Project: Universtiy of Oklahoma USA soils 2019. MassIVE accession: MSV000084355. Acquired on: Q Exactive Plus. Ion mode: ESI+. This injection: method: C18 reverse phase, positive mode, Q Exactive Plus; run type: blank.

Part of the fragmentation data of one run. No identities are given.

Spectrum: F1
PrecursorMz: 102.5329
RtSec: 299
mass: [56.9655, 70.0132, 71.8820, 79.0184, 88.0236, 97.0289]
relInt: [100, 7, 2, 38, 17, 1]

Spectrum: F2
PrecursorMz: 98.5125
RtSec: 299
mass: [56.9655, 70.0658]
relInt: [100, 2]

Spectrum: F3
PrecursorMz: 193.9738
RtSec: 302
mass: [56.9655, 58.0658, 59.0737, 107.0494, 135.0440, 152.9471]
relInt: [2, 26, 1, 19, 100, 2]

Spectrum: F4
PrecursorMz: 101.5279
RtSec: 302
mass: [56.9655, 59.0610, 61.0078, 70.0131, 79.0183, 88.0235, 97.9916]
relInt: [100, 2, 2, 17, 52, 16, 1]

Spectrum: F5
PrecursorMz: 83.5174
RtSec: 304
mass: [50.4548, 56.0501, 57.2248, 59.5987, 61.4482, 66.4781, 71.7645]
relInt: [16, 100, 15, 17, 19, 16, 31]

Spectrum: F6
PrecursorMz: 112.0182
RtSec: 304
mass: [56.9654, 61.0403, 68.0082, 73.0300, 77.0134, 86.0185, 89.0023, 98.0076, 100.0119]
relInt: [65, 28, 27, 5, 100, 15, 82, 69, 7]

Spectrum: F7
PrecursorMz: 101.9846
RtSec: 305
mass: [56.9655, 61.0079, 70.0131, 79.0184, 88.0235]
relInt: [100, 1, 13, 49, 20]

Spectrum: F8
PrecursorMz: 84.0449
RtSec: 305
mass: [56.0501, 84.0448]
relInt: [20, 100]

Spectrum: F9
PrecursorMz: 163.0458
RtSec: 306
mass: [56.9655, 57.0706, 70.0607, 80.9455, 84.9601, 98.9557, 105.0338, 114.0390, 116.9661, 120.0568, 122.0192, 129.0626, 138.0236, 138.0340, 139.9820, 140.0297, 156.0332, 163.0457]
relInt: [5, 4, 4, 7, 4, 3, 9, 2, 9, 4, 7, 5, 1, 7, 16, 100, 3, 57]

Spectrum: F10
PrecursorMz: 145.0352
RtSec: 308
mass: [60.9871, 62.9297, 78.9975, 84.9601, 97.0079, 99.0036, 104.0088, 121.9661, 122.0193, 140.0291, 145.0350]
relInt: [5, 2, 6, 2, 10, 1, 4, 6, 100, 2, 13]

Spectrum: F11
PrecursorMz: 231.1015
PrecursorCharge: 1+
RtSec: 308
mass: [52.9672, 56.9655, 84.9601, 98.9757, 102.9704, 116.9860, 124.0869, 125.9864, 134.9968, 139.8469, 148.9397, 152.9524, 157.9439, 161.9579, 166.9504, 170.9633, 175.9553, 184.9604, 189.9651, 198.9718, 212.9185]
relInt: [2, 9, 100, 10, 9, 7, 2, 2, 7, 2, 4, 9, 4, 14, 25, 7, 82, 44, 3, 10, 7]

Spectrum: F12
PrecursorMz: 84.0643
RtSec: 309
mass: [56.0502, 57.0706, 59.0651, 67.0549]
relInt: [100, 3, 3, 4]

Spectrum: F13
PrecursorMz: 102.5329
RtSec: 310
mass: [56.9655, 70.0131, 79.0184, 88.0236]
relInt: [100, 11, 47, 21]

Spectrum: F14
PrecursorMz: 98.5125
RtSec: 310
mass: [56.9655, 70.0658]
relInt: [100, 2]

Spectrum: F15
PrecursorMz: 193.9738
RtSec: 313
mass: [58.0658, 59.0736, 91.0545, 107.0493, 135.0439, 152.9477, 170.9574, 176.0704]
relInt: [28, 1, 3, 18, 100, 1, 3, 1]

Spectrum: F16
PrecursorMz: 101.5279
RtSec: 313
mass: [56.9655, 59.0610, 61.0078, 70.0131, 79.0183, 88.0235, 97.9917]
relInt: [100, 2, 1, 17, 50, 15, 1]

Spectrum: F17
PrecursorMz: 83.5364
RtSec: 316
mass: [56.0503, 61.1414, 64.4392]
relInt: [100, 22, 26]

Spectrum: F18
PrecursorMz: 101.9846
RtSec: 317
mass: [56.9655, 70.0131, 79.0184, 88.0235]
relInt: [100, 16, 46, 22]

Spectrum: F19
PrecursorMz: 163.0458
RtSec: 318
mass: [56.9654, 71.0615, 76.9285, 80.9456, 84.9601, 97.0082, 98.9560, 105.0339, 116.9664, 122.0189, 138.0340, 139.9822, 140.0297, 163.0457]
relInt: [1, 2, 1, 5, 4, 1, 1, 7, 11, 8, 7, 18, 100, 51]

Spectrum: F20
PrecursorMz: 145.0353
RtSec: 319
mass: [60.9871, 62.9297, 78.9975, 80.9932, 84.9603, 97.0079, 99.0035, 103.9560, 104.0089, 120.0238, 121.9662, 122.0193, 140.0294, 145.0351]
relInt: [5, 2, 7, 1, 2, 11, 2, 1, 4, 1, 6, 100, 2, 16]

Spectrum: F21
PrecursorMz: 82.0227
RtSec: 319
mass: [50.8844, 56.9655, 59.2471, 67.5104, 70.8725, 79.0184]
relInt: [3, 100, 3, 17, 16, 4]

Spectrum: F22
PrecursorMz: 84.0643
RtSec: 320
mass: [56.0502, 58.0838, 67.0547]
relInt: [100, 4, 4]

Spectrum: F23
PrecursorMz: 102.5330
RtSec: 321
mass: [56.9655, 70.0132, 79.0183, 88.0235]
relInt: [100, 13, 44, 18]

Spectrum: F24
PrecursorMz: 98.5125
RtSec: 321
mass: [56.9655, 70.0657]
relInt: [100, 1]

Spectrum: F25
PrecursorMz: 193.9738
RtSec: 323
mass: [56.9655, 57.0705, 58.0658, 107.0493, 130.0168, 135.0440, 151.0626, 152.9470, 166.0861, 170.9577, 176.0715, 191.1630]
relInt: [6, 1, 26, 17, 1, 100, 4, 2, 2, 6, 2, 1]

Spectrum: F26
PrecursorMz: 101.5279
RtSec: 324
mass: [56.9655, 59.0610, 61.0078, 70.0131, 79.0183, 88.0235, 97.9916]
relInt: [100, 2, 1, 16, 48, 16, 1]

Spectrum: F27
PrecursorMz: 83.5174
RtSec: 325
mass: [52.3072, 55.0550, 56.0502, 58.4237, 70.3033]
relInt: [13, 20, 67, 17, 100]

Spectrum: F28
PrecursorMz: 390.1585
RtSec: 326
mass: [56.9655, 98.9756, 116.9861, 140.0018, 193.0174, 211.0278, 229.1156, 233.0482, 249.0791, 251.0589, 265.0729, 266.0826, 267.0897, 269.0683, 275.0636, 275.0958, 277.0744, 281.0700, 284.0929, 291.1265, 292.0996, 293.0691, 293.1053, 305.1408, 307.1242, 307.1570, 311.0799, 319.1223, 321.1372, 323.1510, 330.1689, 334.1452, 339.1481, 349.1327, 367.1424, 385.1526]
relInt: [70, 20, 12, 3, 7, 12, 3, 5, 5, 15, 10, 4, 17, 3, 3, 16, 11, 3, 3, 25, 4, 14, 19, 4, 4, 23, 6, 5, 16, 4, 6, 18, 12, 10, 100, 75]

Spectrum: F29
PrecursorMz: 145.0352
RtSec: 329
mass: [60.9871, 62.9297, 78.9976, 84.9600, 97.0079, 99.0034, 104.0088, 120.0237, 121.9662, 122.0193, 140.0293, 145.0351]
relInt: [4, 3, 7, 2, 11, 1, 4, 2, 6, 100, 2, 15]

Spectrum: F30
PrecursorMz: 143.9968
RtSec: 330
mass: [56.9654, 70.0658, 84.9601, 98.0603, 98.0965, 102.9706, 120.9809, 122.1161, 125.9863, 143.9966]
relInt: [3, 10, 100, 14, 5, 14, 4, 2, 5, 3]

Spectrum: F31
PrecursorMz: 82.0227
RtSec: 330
mass: [56.9655, 58.5054, 67.5106, 71.0455, 72.1503]
relInt: [100, 6, 18, 16, 4]

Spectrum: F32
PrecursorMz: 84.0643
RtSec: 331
mass: [55.0061, 56.0502, 81.0276]
relInt: [3, 100, 4]

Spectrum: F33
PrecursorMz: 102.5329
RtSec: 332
mass: [56.9655, 70.0049, 70.0090, 70.0133, 79.0183, 88.0235]
relInt: [100, 3, 6, 10, 35, 20]

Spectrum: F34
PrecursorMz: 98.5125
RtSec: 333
mass: [56.9655, 70.0655, 81.0703]
relInt: [100, 2, 1]

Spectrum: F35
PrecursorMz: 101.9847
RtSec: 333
mass: [56.9655, 70.0131, 79.0184, 88.0236]
relInt: [100, 15, 52, 23]

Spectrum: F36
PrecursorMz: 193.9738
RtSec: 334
mass: [56.9655, 58.0658, 59.0735, 105.0340, 107.0494, 135.0440, 152.9467, 170.9577, 176.0700]
relInt: [3, 28, 1, 2, 19, 100, 3, 1, 2]

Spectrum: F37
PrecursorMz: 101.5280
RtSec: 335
mass: [56.9655, 59.0610, 61.0077, 70.0131, 79.0183, 88.0235, 97.9916]
relInt: [100, 3, 1, 16, 50, 17, 1]

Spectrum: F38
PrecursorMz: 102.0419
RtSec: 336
mass: [56.9655, 70.0131, 79.0184, 88.0236]
relInt: [100, 14, 44, 23]

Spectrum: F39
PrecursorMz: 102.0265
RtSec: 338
mass: [56.9655, 70.0131, 79.0184, 88.0235]
relInt: [100, 14, 50, 26]

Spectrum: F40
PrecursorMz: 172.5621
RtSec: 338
mass: [56.9655, 72.0812, 78.9975, 80.9931, 88.9530, 91.0545, 97.0079, 98.9755, 99.0036, 104.0089, 107.9506, 116.9860, 122.0193, 130.9665, 132.0035, 134.9964, 136.0704, 145.0351, 145.1011, 148.9766, 150.0140]
relInt: [4, 3, 3, 5, 2, 3, 5, 2, 31, 6, 1, 2, 100, 3, 35, 1, 2, 14, 2, 2, 95]
